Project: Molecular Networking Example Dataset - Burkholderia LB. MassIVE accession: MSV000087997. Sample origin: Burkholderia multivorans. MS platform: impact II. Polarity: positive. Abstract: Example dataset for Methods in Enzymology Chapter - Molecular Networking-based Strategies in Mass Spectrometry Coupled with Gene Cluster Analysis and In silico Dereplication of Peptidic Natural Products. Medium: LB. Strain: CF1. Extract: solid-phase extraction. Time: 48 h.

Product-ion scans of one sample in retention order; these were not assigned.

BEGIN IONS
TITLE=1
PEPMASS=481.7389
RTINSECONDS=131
210.079 100
291.145 10
377.204 9
86.060 5
END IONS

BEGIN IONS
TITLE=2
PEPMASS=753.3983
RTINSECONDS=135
753.399 100
105.102 15
86.060 12
263.172 11
131.081 10
350.204 9
245.160 5
291.148 4
END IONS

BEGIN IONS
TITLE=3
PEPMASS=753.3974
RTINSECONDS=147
753.398 100
105.102 16
86.059 11
131.081 10
263.171 9
350.203 8
114.054 5
245.159 5
END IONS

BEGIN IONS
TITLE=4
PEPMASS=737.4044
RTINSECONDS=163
737.403 100
334.207 18
247.176 14
86.060 13
131.081 9
244.091 4
END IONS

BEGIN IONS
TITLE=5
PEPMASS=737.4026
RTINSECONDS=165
737.404 100
334.209 16
247.177 15
465.229 13
86.059 13
131.081 8
229.166 4
END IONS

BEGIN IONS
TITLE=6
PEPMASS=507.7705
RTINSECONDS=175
314.171 100
507.771 88
217.118 79
70.065 48
498.766 28
363.177 21
110.071 21
474.209 15
155.093 12
237.116 11
191.081 5
END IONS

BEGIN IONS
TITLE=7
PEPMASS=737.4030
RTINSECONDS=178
737.404 100
334.208 15
247.177 15
465.230 14
86.060 11
131.081 8
244.093 4
229.166 4
218.115 3
316.201 3
273.179 3
227.067 2
191.066 2
END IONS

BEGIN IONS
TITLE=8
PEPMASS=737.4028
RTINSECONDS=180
737.402 100
334.208 18
247.176 14
465.229 14
86.060 10
131.081 7
244.091 4
229.165 3
227.066 3
273.180 3
218.113 3
359.120 3
END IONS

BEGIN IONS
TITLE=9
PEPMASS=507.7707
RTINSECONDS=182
314.171 100
217.118 74
507.772 70
70.065 42
498.766 21
266.124 20
363.177 19
110.071 18
474.211 14
346.152 12
155.093 10
399.716 10
237.116 7
86.096 5
208.108 5
191.081 5
246.121 4
249.098 4
446.218 4
126.054 4
181.097 4
351.191 3
199.108 3
226.119 3
448.247 3
296.161 3
195.112 3
318.156 3
328.141 3
223.119 2
116.070 2
END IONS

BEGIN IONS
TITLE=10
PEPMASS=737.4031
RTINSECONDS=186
737.404 100
247.177 17
334.209 15
465.231 15
86.060 11
131.082 8
244.094 4
229.165 3
316.197 3
359.120 3
273.181 3
255.171 2
219.060 2
491.234 2
227.175 2
191.065 2
200.139 1
END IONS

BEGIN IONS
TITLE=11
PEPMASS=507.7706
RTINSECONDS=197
314.171 100
217.118 73
507.771 72
70.065 44
266.124 21
498.767 20
363.177 19
110.071 17
474.210 13
346.151 11
155.093 9
399.716 8
237.116 8
191.081 5
208.108 5
86.097 5
377.202 4
246.122 4
199.109 4
291.145 3
476.262 3
327.156 3
328.188 3
181.096 3
300.146 3
226.118 3
116.070 2
END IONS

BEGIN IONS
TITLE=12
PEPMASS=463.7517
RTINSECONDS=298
245.114 100
70.065 45
120.080 17
217.134 12
169.133 9
197.129 9
342.183 8
84.044 8
136.076 4
101.071 4
455.264 4
427.270 3
294.182 2
END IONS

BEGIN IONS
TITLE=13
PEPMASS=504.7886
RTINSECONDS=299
230.113 100
70.065 26
226.119 14
213.086 8
504.788 7
339.204 6
133.061 6
197.128 6
468.245 4
325.188 4
END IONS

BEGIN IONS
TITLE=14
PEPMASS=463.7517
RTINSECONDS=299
245.113 100
70.065 46
217.134 16
120.080 14
197.129 10
84.044 9
169.134 8
342.182 8
156.077 7
136.076 5
455.267 5
227.103 4
294.179 3
427.273 3
END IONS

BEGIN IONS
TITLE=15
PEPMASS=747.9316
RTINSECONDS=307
229.154 100
530.298 96
659.340 16
155.081 16
344.182 14
244.166 11
230.158 10
70.065 10
302.150 8
127.086 7
376.222 7
211.144 7
183.149 6
308.197 5
120.081 5
274.156 3
399.205 3
638.352 3
473.276 2
END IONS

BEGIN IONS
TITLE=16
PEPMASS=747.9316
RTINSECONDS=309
229.154 100
530.298 77
155.081 17
230.157 12
244.166 9
302.150 8
211.144 8
70.065 7
183.149 7
376.223 6
308.198 5
215.139 4
120.081 4
399.202 3
284.140 3
357.112 2
638.352 2
383.230 2
421.280 1
473.278 1
316.186 1
END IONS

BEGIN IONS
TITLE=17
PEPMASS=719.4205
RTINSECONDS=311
473.276 100
229.155 84
217.134 14
245.129 14
376.224 12
70.065 10
211.144 9
183.149 7
530.297 6
308.198 6
120.081 4
END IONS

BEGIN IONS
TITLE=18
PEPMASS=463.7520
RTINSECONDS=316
245.113 100
70.065 33
120.080 12
217.133 11
197.128 9
169.133 8
342.182 8
84.044 7
227.102 5
126.055 4
455.267 4
101.071 4
463.754 3
148.060 3
427.270 2
373.172 2
358.213 2
294.181 2
355.163 1
END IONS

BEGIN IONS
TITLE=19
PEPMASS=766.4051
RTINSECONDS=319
229.154 100
530.297 81
244.129 28
155.081 17
230.158 13
302.150 9
365.218 9
766.416 8
337.223 7
440.250 6
376.224 6
245.130 5
70.065 5
211.144 4
310.214 4
399.203 3
274.154 3
183.148 3
END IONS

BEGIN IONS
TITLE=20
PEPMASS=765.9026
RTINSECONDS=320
229.154 100
530.297 83
244.129 18
155.081 18
230.157 14
365.219 9
302.150 8
337.225 8
594.326 7
376.222 5
245.130 5
70.065 5
399.202 4
440.251 3
183.149 3
261.124 3
213.160 3
310.214 3
END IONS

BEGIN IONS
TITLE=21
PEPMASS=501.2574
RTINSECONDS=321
230.113 100
70.065 34
213.087 11
155.081 9
133.060 6
120.080 5
86.096 5
501.258 5
245.129 4
226.119 4
337.224 3
END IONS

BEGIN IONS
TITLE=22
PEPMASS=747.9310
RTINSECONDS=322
229.154 100
530.297 83
155.081 18
244.166 17
230.157 15
302.150 9
70.065 8
376.223 7
211.144 6
263.138 6
127.086 6
183.149 6
357.112 6
308.197 4
326.171 4
489.233 4
120.081 4
399.204 3
274.154 3
638.349 2
233.129 2
391.234 2
END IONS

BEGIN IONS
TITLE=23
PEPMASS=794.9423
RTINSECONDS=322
229.154 100
530.297 70
155.081 12
302.149 9
376.223 7
399.202 3
274.154 2
END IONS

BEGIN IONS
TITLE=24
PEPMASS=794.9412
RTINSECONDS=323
229.154 100
530.297 75
230.158 13
155.081 12
302.150 9
376.223 7
399.203 3
70.065 3
274.155 2
183.150 1
END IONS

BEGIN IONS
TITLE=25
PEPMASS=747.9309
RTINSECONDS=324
229.154 100
530.297 80
244.165 21
155.082 18
230.157 14
302.150 8
70.065 8
211.144 6
263.139 6
357.112 6
376.223 6
183.150 5
127.087 5
489.235 4
308.196 4
326.171 3
274.156 3
120.081 3
399.202 2
638.352 2
360.193 2
END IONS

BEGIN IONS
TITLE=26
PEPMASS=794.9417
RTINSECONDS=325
229.154 100
530.297 67
155.081 12
302.150 9
376.223 6
399.202 3
274.154 3
END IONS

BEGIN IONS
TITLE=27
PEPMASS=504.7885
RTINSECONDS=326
230.113 100
70.064 25
226.118 15
213.086 9
339.203 6
468.245 5
504.789 5
101.070 5
133.060 5
325.186 4
72.080 4
197.127 4
329.182 3
115.086 2
214.154 2
438.272 2
243.135 2
371.192 1
439.268 1
END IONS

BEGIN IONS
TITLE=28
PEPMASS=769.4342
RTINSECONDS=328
229.154 100
530.297 82
155.081 16
230.157 15
302.150 9
376.223 7
680.398 6
567.314 6
468.245 4
70.065 4
339.202 4
325.188 4
399.202 3
274.155 3
438.273 3
245.129 2
581.328 2
337.224 2
231.159 2
365.218 2
183.150 2
766.488 1
594.326 1
END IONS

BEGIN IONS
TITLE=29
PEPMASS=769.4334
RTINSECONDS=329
229.154 100
530.296 87
155.081 17
230.157 15
302.149 9
680.397 6
567.313 6
376.223 5
468.245 5
70.065 4
339.202 4
274.154 3
399.202 3
325.187 3
438.270 3
581.327 3
245.128 2
231.161 2
183.148 2
337.225 1
595.330 1
365.218 1
END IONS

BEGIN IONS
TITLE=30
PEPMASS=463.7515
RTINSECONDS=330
245.113 100
70.065 32
217.133 11
120.080 10
197.128 9
342.181 8
169.133 7
84.044 6
227.103 4
455.264 4
101.071 4
126.055 3
209.092 3
463.750 3
373.172 3
294.181 2
148.061 2
427.270 2
441.249 2
358.213 2
233.165 2
413.254 1
END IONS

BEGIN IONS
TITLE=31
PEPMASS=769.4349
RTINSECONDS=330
229.154 100
530.296 82
155.081 15
230.157 15
302.149 9
376.223 8
680.397 6
567.312 5
468.246 5
70.065 4
339.202 4
274.154 3
325.187 3
399.204 3
438.271 3
581.330 3
245.128 2
365.217 2
337.225 2
183.149 1
595.326 1
END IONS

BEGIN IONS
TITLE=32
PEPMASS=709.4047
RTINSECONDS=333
215.138 100
229.154 52
566.328 33
709.405 33
530.297 31
70.065 20
155.081 13
326.207 9
230.157 8
211.144 7
700.899 7
340.159 5
END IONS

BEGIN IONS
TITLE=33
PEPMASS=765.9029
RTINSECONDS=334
229.154 100
530.296 74
155.081 18
244.128 15
230.157 13
302.149 8
365.219 7
594.324 6
337.222 6
376.222 6
70.065 5
261.122 4
440.249 3
211.142 3
183.149 3
217.132 2
END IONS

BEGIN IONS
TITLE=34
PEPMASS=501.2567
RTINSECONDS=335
230.113 100
70.064 34
213.086 11
155.081 9
183.149 8
501.258 5
120.080 5
245.127 5
261.123 4
217.133 3
337.224 3
204.138 2
301.191 2
185.165 1
110.071 1
END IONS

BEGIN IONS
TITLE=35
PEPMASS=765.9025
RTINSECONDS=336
229.154 100
530.296 76
244.129 23
155.081 18
230.157 12
302.149 8
337.223 7
594.323 6
365.219 6
70.065 6
376.222 6
261.122 4
183.148 3
325.184 2
END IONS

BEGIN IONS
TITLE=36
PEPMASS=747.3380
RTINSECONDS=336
747.335 100
244.165 71
70.065 45
229.154 19
147.112 18
357.112 17
129.102 9
530.296 9
245.168 8
183.149 6
120.080 4
END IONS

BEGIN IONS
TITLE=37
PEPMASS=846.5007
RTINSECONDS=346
275.197 100
572.346 18
131.081 10
573.349 6
149.092 5
473.277 5
197.129 3
114.055 3
376.224 2
566.333 2
86.060 1
709.407 1
END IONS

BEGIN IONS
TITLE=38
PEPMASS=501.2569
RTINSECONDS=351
230.114 100
70.065 27
155.081 11
213.087 10
183.149 7
233.129 5
337.224 5
120.081 5
261.123 4
133.061 4
501.259 4
217.134 4
245.129 3
252.135 3
204.138 2
408.193 2
240.172 2
301.191 2
365.219 2
435.232 1
END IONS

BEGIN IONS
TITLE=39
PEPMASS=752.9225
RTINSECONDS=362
215.139 100
360.192 67
752.921 66
653.362 50
296.196 24
340.162 18
70.065 16
453.246 14
263.139 14
226.118 13
197.128 13
211.144 6
169.133 4
244.130 4
END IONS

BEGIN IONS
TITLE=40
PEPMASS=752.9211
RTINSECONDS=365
215.139 100
360.193 60
752.921 53
653.363 50
340.162 22
296.198 20
70.065 15
453.247 15
263.139 11
226.118 11
197.128 11
395.266 8
211.144 6
169.133 6
244.130 6
101.070 4
END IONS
